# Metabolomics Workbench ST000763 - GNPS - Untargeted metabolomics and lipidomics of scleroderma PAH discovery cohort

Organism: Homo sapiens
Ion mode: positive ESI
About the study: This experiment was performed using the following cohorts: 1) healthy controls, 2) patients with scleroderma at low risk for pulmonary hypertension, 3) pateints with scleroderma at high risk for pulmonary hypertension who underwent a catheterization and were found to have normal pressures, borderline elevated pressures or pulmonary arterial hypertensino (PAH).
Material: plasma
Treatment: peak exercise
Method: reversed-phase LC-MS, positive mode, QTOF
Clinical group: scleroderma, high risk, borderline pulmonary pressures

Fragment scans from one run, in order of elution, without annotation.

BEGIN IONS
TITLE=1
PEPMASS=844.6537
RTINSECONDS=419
184.0737 10
786.6003 100
844.6525 24
END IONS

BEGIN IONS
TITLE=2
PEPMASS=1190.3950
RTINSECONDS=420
184.0736 7
749.5132 5
760.5859 8
782.5565 5
786.5995 91
787.6005 14
788.5999 3
797.5789 4
808.5806 100
809.5645 5
809.5949 13
810.5951 10
811.5954 6
834.5881 4
END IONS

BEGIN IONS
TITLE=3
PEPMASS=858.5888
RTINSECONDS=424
184.0728 1
653.5385 1
675.5334 10
798.5308 1
799.5237 13
800.6212 2
858.5972 100
END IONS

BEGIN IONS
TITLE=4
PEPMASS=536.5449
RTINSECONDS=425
252.2711 5
253.2724 9
254.2761 4
264.2697 57
265.2719 100
266.2762 54
271.2837 3
282.2796 8
283.2834 12
284.2859 7
506.5245 8
518.5238 28
END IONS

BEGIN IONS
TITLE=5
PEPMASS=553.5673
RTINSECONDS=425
252.2696 9
253.2730 9
264.2697 69
265.2730 71
270.2799 2
282.2806 12
283.2838 14
505.5187 8
517.5187 27
535.5279 100
END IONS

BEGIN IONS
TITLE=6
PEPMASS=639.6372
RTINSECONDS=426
88.1135 31
252.2708 4
264.2685 31
282.2826 7
504.5111 4
516.5188 10
534.5256 100
540.5478 5
552.5345 41
639.6389 94
END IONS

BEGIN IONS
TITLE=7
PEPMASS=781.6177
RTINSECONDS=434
184.0738 1
492.3469 1
598.5524 11
640.5743 3
722.5454 23
781.6154 100
END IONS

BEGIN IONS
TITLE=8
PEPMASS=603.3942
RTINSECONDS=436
279.1137 100
END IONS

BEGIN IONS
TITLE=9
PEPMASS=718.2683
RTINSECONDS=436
184.0728 100
END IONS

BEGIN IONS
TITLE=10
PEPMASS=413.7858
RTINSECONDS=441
125.0027 3
162.9464 3
163.0184 2
181.0199 4
295.1877 3
319.1874 3
321.2098 100
323.2254 15
413.7855 50
END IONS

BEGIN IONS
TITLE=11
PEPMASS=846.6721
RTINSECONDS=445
184.0732 11
788.6168 100
846.6603 35
END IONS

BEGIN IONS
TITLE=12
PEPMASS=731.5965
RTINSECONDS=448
184.0736 20
236.2449 1
250.2491 1
572.5807 4
590.5184 1
590.5833 16
731.6008 100
END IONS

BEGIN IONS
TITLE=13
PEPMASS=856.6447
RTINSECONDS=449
184.0723 13
613.5694 1
737.5699 1
761.5057 1
791.5583 1
796.6375 8
797.5001 2
797.5594 1
797.6134 1
797.6423 1
798.6364 29
853.9014 2
856.6454 100
END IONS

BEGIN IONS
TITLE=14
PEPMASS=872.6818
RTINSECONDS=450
184.0732 12
814.6323 100
END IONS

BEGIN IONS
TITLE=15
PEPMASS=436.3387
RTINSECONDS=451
71.0883 8
100.1142 5
149.0233 60
162.9474 12
167.0334 13
261.1479 11
279.1596 10
391.2862 72
397.3017 36
397.8028 5
406.3032 100
406.8036 9
419.3063 5
436.3434 92
END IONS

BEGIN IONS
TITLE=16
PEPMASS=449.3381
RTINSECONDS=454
59.0635 36
162.9481 13
184.0747 4
250.2509 3
262.2545 7
345.2099 2
350.3490 8
404.3155 2
410.3000 3
410.3112 15
419.3116 100
419.8050 5
419.8291 2
449.3390 42
END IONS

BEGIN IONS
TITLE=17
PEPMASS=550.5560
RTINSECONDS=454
71.0873 1
100.1156 2
266.2816 11
266.3043 2
268.3072 1
284.2884 10
490.2598 2
532.5396 13
532.5726 3
533.5534 1
550.5502 100
END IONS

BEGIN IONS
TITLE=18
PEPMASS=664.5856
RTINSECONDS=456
281.2952 1
282.2798 2
299.3076 2
309.3299 1
310.3107 3
327.3394 2
495.2655 2
496.2687 5
551.3267 1
552.3354 5
565.5680 27
607.3912 1
608.3973 7
664.5894 100
END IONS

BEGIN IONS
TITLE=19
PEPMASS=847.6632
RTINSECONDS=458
184.0730 3
185.0796 1
664.5990 5
760.5851 1
787.5573 1
788.5829 15
789.6169 14
847.6573 100
END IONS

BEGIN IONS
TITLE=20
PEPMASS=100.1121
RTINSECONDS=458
53.0414 4
55.0577 100
83.0875 75
100.1139 62
END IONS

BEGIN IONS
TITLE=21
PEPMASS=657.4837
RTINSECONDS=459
309.0464 13
310.0483 3
319.1907 3
326.0379 2
550.2802 1
580.3417 2
580.3590 2
591.3746 1
592.3685 19
610.4080 1
622.4177 14
640.4340 13
640.5543 1
657.4855 100
END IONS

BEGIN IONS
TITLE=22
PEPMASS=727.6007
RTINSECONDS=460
59.0595 7
59.0686 6
184.0753 10
429.3742 15
642.5151 12
709.6210 45
727.5923 100
END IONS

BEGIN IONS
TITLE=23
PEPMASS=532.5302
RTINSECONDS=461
55.0229 2
89.0594 8
133.0849 2
143.0139 25
151.0955 51
161.0232 3
329.2155 29
333.3000 9
347.2257 3
347.3117 3
515.4127 95
532.5259 100
END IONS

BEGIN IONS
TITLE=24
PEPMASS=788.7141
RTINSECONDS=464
124.9997 5
184.0730 100
185.0762 37
770.6628 14
786.1497 7
END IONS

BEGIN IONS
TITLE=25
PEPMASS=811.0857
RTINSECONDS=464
184.0736 46
587.5980 4
626.5771 12
626.6017 4
627.5842 62
750.5780 18
751.5796 100
752.5844 8
776.6101 3
786.5919 4
787.6431 7
787.6763 14
792.6174 3
808.6013 6
END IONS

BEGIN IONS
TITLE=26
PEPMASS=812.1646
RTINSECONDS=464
184.0731 100
626.5828 10
627.5806 10
652.5974 9
750.5770 22
751.5768 17
752.5810 11
776.5905 18
777.6000 19
787.6697 75
788.6727 69
809.6533 96
810.6518 92
812.1589 100
END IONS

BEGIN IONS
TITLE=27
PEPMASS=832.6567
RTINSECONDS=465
184.0717 5
444.3221 1
612.6027 4
630.6164 3
649.5198 3
670.6367 1
691.6063 2
773.5006 1
773.5244 1
774.6334 21
792.5455 1
803.1203 4
803.1541 1
832.6569 100
END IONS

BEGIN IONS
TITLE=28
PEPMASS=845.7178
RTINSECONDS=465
184.0731 17
787.5952 2
787.6677 100
845.7194 21
END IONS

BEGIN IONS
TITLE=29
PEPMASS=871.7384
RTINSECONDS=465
184.0732 14
813.6827 100
871.7358 20
END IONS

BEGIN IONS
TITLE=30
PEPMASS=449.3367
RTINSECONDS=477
59.0626 79
350.2220 3
350.3422 21
366.1972 3
419.3312 15
420.3188 7
428.8069 3
449.3381 100
END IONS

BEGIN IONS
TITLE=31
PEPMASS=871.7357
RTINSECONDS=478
184.0729 14
811.6769 2
812.5793 3
813.6831 100
871.7294 21
END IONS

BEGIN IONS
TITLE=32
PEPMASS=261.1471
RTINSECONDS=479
98.9769 100
99.9800 27
140.0028 46
141.0094 36
158.9959 10
159.0280 5
159.0356 25
159.9987 13
160.0077 5
160.0372 14
173.0923 8
201.0245 17
201.0639 15
220.0587 9
END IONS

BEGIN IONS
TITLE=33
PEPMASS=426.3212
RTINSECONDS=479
83.0905 4
89.1148 2
100.1125 25
100.1341 3
136.9328 2
162.9520 8
222.0219 7
262.2426 8
264.2661 11
288.9284 2
339.2139 4
409.2685 3
417.3175 17
426.3222 100
END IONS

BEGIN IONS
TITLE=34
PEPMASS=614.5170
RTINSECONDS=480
100.1137 23
281.0210 2
313.2726 3
314.2776 5
315.2765 6
339.2945 2
341.2926 2
355.2856 2
563.3500 3
578.5261 2
579.5270 34
597.5309 2
597.5443 2
614.5175 100
END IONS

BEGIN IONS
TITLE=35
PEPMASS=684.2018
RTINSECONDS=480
73.0479 1
147.0686 1
207.0308 2
221.0844 5
266.9999 3
281.0508 3
295.1062 2
341.0172 13
355.0717 9
371.1085 1
400.9886 2
429.0892 23
489.0592 1
684.2002 100
END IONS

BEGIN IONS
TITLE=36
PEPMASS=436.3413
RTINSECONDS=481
71.0860 4
84.0792 6
113.1424 5
149.0216 93
167.0327 25
275.1549 7
279.1572 7
337.1846 6
353.2086 20
391.2836 100
406.3348 6
419.2205 9
419.3262 10
436.3474 100
END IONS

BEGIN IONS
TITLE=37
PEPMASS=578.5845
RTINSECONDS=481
266.2831 29
284.2946 4
312.3260 10
560.5745 25
561.4662 1
578.5858 100
END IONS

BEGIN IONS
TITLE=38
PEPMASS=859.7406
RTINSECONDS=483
184.0738 17
801.6848 100
859.7338 22
END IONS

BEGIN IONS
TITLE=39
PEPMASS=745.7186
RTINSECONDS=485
184.0726 3
262.2524 8
264.2690 9
610.5916 9
628.6029 100
646.6107 38
745.7167 34
END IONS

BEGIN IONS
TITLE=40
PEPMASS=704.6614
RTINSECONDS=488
59.0635 7
184.0729 16
185.0763 3
339.2875 1
369.3540 2
370.3539 2
587.6003 1
605.6052 7
628.6050 4
646.6151 1
669.5340 2
686.5898 1
687.5675 3
704.6636 100
END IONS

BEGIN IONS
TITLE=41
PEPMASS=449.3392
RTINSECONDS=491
59.0638 73
224.0574 2
348.2032 2
350.2090 5
350.2393 2
350.3451 17
366.2480 2
410.3356 3
419.3419 12
419.8102 3
420.3179 4
449.3447 100
END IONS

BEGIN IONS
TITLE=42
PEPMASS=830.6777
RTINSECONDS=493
184.0733 73
185.0748 10
647.4968 6
654.6176 8
764.5853 8
764.6092 6
772.6094 19
778.6125 21
779.6074 6
812.6866 8
821.7090 9
822.7057 15
823.6662 100
824.6838 5
END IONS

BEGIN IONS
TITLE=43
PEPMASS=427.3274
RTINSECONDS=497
100.1141 2
101.1164 1
104.1076 1
136.9354 1
162.9454 11
184.0759 1
222.0190 3
264.2709 7
295.2069 1
308.2242 1
322.2084 1
337.8661 1
418.3229 20
427.3269 100
END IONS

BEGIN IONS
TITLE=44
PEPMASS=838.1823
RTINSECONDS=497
614.6237 3
654.6168 63
655.6172 14
778.6073 100
779.6097 39
838.1794 28
END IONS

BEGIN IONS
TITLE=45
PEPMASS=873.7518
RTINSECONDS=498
184.0733 15
815.7003 100
873.7530 24
END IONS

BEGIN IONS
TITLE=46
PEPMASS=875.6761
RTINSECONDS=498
184.0733 9
185.0760 2
778.5975 3
788.6137 2
816.1345 2
816.6019 4
816.7036 9
817.7058 67
837.6800 11
845.6661 11
875.6694 100
END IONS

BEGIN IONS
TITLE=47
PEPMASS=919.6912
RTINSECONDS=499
654.6161 4
778.6110 13
834.6796 3
837.6790 72
857.6665 2
863.5060 1
863.5405 5
919.6827 100
END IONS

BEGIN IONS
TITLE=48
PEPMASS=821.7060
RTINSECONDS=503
184.0728 1
638.5876 1
638.6399 5
762.6340 18
763.6016 1
786.6681 1
821.7056 100
END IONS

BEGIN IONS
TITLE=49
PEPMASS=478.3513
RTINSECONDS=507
88.0761 15
88.1134 100
427.8325 10
478.3503 12
END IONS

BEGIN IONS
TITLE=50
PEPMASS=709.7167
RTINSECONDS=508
59.0618 2
88.1135 14
236.2363 6
254.2489 2
313.2740 2
586.6134 4
604.6015 33
610.6075 5
622.6152 12
633.6324 2
650.4921 1
651.6355 3
664.4449 3
709.7106 100
END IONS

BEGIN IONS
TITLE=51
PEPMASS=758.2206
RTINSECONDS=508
147.0655 1
184.0750 2
207.0316 1
221.0857 3
266.9962 1
281.0508 15
295.1016 1
326.9631 1
341.0185 8
355.0701 5
415.0351 5
429.0885 9
503.1082 12
758.2209 100
END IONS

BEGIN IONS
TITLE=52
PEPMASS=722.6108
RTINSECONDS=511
59.0631 5
74.0983 5
282.2803 28
301.2165 5
319.2295 5
369.3512 85
605.5980 6
607.5662 11
623.6065 8
631.6285 20
687.5869 4
705.5100 6
705.5782 5
722.6018 100
END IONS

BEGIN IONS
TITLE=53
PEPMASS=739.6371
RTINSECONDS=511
59.0629 6
282.2797 13
413.2539 2
581.5437 2
621.6289 2
622.6310 5
640.6204 2
652.6472 3
670.6153 2
671.6145 2
680.4990 2
704.5635 1
722.5093 11
739.6314 100
END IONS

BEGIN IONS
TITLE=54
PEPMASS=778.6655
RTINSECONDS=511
209.0078 3
221.0451 11
461.2993 5
473.3296 21
713.5740 2
718.5415 3
719.4309 3
725.5925 4
725.6197 4
731.5814 2
743.6208 68
760.6450 3
761.6255 11
778.6567 100
END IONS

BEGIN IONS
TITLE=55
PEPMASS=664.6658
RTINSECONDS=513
59.0633 4
278.2841 10
279.2884 16
280.2907 7
297.3004 2
565.5683 6
616.6252 2
628.6309 8
629.5349 10
645.6338 2
646.6382 100
647.6686 2
664.6564 80
END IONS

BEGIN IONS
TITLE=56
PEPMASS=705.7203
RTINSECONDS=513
184.0732 3
266.2856 9
284.2939 3
340.3585 3
369.3492 2
588.6032 15
606.6151 100
632.6422 2
705.7241 34
END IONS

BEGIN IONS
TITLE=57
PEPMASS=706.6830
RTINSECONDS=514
59.0632 7
333.2782 19
339.2894 17
385.3471 13
407.3154 4
589.6046 4
606.6140 3
607.6188 16
629.5281 2
630.6157 2
648.6229 2
671.5602 17
689.5681 25
706.6776 100
END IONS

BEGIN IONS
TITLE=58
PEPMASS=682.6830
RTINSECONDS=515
59.0629 8
264.2665 7
265.2712 3
601.5986 2
601.6210 2
609.4073 2
618.6207 2
619.6243 33
637.6305 12
647.5977 1
664.6001 2
665.4556 4
665.4818 2
682.6798 100
END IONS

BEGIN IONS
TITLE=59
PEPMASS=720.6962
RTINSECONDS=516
59.0629 6
88.1132 2
184.0742 2
335.2261 1
369.3518 6
579.5335 15
605.5471 1
619.6238 4
621.6377 3
633.6392 2
644.6405 3
662.6404 1
703.5715 1
720.6963 100
END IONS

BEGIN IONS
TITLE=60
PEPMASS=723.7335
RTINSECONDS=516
88.1133 26
264.2680 9
282.2785 2
369.3513 9
370.3545 12
600.6075 4
606.6192 8
618.6192 52
624.6271 22
636.6284 20
723.7330 100
END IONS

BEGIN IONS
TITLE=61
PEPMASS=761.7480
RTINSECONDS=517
184.0730 16
185.0764 3
264.2690 11
278.2844 5
626.6285 8
644.6343 100
662.6443 35
761.7515 31
END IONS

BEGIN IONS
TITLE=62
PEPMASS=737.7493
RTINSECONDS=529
88.1134 40
264.2684 14
282.2786 2
614.6212 7
632.6332 78
638.6428 4
650.6434 30
737.7463 100
END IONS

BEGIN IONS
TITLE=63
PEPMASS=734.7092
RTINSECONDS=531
184.0724 5
268.3007 6
269.3026 4
437.3619 4
517.4255 4
616.6370 3
617.6420 16
633.6373 11
634.6481 14
635.6525 100
END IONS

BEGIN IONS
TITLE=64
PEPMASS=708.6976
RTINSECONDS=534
59.0620 11
409.3326 3
411.3462 6
435.3456 6
549.4844 2
575.5018 4
603.5350 2
609.6365 5
632.6355 2
635.6541 2
663.4550 2
673.6047 4
691.5881 2
708.6979 100
END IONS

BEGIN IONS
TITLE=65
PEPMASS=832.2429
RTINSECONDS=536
184.0736 2
221.0848 3
267.0001 1
281.0509 7
341.0174 2
355.0706 19
415.0347 2
429.0908 4
503.1077 3
577.1259 2
649.5151 2
773.5051 2
815.2047 1
832.2389 100
END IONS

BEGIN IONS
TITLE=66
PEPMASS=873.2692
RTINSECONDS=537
59.0618 6
184.0750 6
451.2256 1
575.5114 1
748.5517 1
786.5933 18
813.0856 3
813.4539 2
814.5773 1
814.6398 1
843.1227 1
843.1789 1
855.7417 1
873.2635 100
END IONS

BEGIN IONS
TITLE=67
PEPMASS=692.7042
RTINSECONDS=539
59.0635 9
347.1791 5
348.1848 5
403.2369 4
404.2462 4
459.2952 2
460.3072 4
593.5825 1
593.6068 1
634.6424 2
657.5715 2
657.5988 2
674.6703 3
692.7023 100
END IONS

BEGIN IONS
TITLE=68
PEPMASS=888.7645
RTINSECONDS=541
261.2197 2
573.4870 6
575.5028 10
577.5176 2
597.4880 15
835.7231 4
853.7271 100
888.7601 59
END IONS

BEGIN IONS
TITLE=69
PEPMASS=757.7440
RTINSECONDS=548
55.0579 2
83.0874 5
100.1134 66
337.2446 2
338.2450 2
697.5886 7
757.7428 100
END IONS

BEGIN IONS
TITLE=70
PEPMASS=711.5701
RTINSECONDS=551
343.2230 7
368.3458 2
369.3525 19
370.3570 10
411.3423 5
412.3520 5
437.3632 3
438.3663 5
578.5219 5
606.5461 3
648.5798 3
693.6254 3
693.6893 2
711.5651 100
END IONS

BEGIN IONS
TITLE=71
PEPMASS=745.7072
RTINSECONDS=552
70.0677 1
88.0771 25
88.1130 14
184.0717 1
743.3001 1
745.7122 100
END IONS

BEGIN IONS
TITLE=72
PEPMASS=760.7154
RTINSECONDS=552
100.1132 19
101.1159 9
102.1284 3
184.0727 100
185.0752 3
341.2381 5
521.4557 3
641.6383 5
700.5796 6
END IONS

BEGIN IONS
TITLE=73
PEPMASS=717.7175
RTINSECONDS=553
59.0630 100
60.0654 11
60.0834 14
88.1125 8
184.0728 53
259.1999 10
259.2076 5
369.3537 4
370.3662 4
610.2485 5
630.6135 5
640.6252 7
682.5903 4
END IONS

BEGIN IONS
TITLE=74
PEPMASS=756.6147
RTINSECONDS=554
100.1122 9
184.0761 1
337.2419 12
355.2463 1
360.3575 1
369.3532 1
397.2905 2
416.3070 1
696.5855 28
756.6044 100
END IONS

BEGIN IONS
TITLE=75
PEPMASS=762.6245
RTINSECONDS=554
184.0732 35
463.3758 26
465.3925 52
467.4129 11
491.4100 19
517.4218 14
519.4387 8
545.4529 19
547.4744 10
573.4880 14
601.5215 28
663.6752 6
680.6213 100
745.6370 9
END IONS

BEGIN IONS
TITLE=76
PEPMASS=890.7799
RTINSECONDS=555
261.2209 6
573.4859 16
575.5040 3
576.5063 3
577.5172 28
591.4941 3
593.5067 3
599.5034 23
616.5007 3
617.5047 5
837.7296 8
855.7410 100
873.7416 4
890.7762 85
END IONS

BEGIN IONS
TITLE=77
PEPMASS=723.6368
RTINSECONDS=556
59.0630 7
88.1129 43
268.2996 5
286.3114 3
368.3869 4
608.5727 3
618.6519 15
636.6630 77
660.6603 5
663.4525 6
678.6739 3
688.6216 4
688.6465 3
723.6378 100
END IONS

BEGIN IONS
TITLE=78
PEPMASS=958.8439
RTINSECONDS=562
88.1131 10
337.2747 2
605.5523 10
613.4803 12
623.5027 4
647.5021 100
649.5201 14
661.4837 2
923.7679 2
941.7204 25
END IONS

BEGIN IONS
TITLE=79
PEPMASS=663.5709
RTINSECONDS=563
147.1152 2
161.1333 2
243.2102 2
277.2167 14
295.2277 32
369.3519 100
495.2668 5
551.3243 6
607.3893 6
663.5652 67
END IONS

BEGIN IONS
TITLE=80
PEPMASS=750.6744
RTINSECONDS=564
88.0761 1
88.1134 11
451.3764 1
453.3959 1
477.3889 1
493.4263 1
549.4874 3
633.6649 1
650.6865 1
651.6847 7
663.4511 1
732.7269 1
748.2463 1
750.6631 100
END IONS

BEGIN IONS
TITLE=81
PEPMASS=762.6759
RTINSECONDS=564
100.1124 7
184.0725 30
185.0755 2
295.2270 2
369.3523 4
463.3788 3
489.3961 4
495.4439 3
577.5173 4
607.3870 2
663.4536 3
680.6196 7
727.6533 2
762.6663 100
END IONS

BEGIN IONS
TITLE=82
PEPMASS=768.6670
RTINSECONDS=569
151.0765 8
184.0726 100
205.1233 11
338.3377 6
469.4236 10
470.4347 6
493.4165 6
523.4598 7
579.5271 10
627.5324 37
709.5316 10
750.7405 58
751.6298 19
751.6523 9
END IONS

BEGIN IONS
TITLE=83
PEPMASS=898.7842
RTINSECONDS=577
83.0868 1
100.1129 15
587.5039 2
589.5197 1
601.5146 1
618.4590 1
620.4771 1
811.6010 1
881.7196 1
895.8215 1
895.9106 1
898.7725 100
END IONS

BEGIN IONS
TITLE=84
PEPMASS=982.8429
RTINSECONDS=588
88.1123 2
100.1114 2
824.6861 2
897.6899 5
899.7094 2
900.7112 45
901.0342 1
924.7119 6
947.8705 1
950.7710 1
965.7250 3
965.7569 1
982.8360 100
END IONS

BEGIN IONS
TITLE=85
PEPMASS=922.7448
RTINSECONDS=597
574.4878 16
575.4955 15
599.4990 30
600.5068 76
601.5118 95
602.5225 60
603.5248 63
622.4905 24
623.4952 38
624.5059 41
625.5113 47
626.5210 20
627.5244 25
905.7487 100
END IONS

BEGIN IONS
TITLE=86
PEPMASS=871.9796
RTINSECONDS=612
572.4749 26
573.4872 84
574.4896 87
575.5022 100
576.5076 87
577.5191 69
597.4864 28
598.4904 69
599.5046 84
600.5078 42
601.5188 20
604.5387 24
854.7334 93
855.7430 42
END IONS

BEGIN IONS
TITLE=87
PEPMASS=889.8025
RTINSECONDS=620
59.0630 2
590.5200 2
593.5486 2
601.5206 3
602.5247 2
607.5295 2
615.6325 1
632.6290 2
633.6328 4
871.8638 8
872.7668 2
879.7398 12
886.9756 2
889.7908 100
END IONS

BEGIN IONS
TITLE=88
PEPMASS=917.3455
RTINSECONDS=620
611.8792 20
612.8843 100
613.8908 76
614.8955 13
917.3439 97
END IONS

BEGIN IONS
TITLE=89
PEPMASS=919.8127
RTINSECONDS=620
612.8890 4
613.8924 49
614.8957 100
615.8992 15
END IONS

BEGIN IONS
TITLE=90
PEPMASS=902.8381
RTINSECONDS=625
577.5159 18
578.5220 30
579.5270 27
600.5071 38
601.5130 64
602.5226 77
603.5270 100
604.5381 75
605.5415 83
607.5560 15
628.5380 29
629.5423 39
867.7697 13
885.7823 79
END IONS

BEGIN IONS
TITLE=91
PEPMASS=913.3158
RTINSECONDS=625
287.2359 7
591.5297 62
592.5374 15
608.8605 20
609.8688 24
610.8739 20
611.8772 14
613.5233 12
614.5287 4
625.5187 13
894.8709 18
895.7794 8
896.7780 7
913.3244 100
END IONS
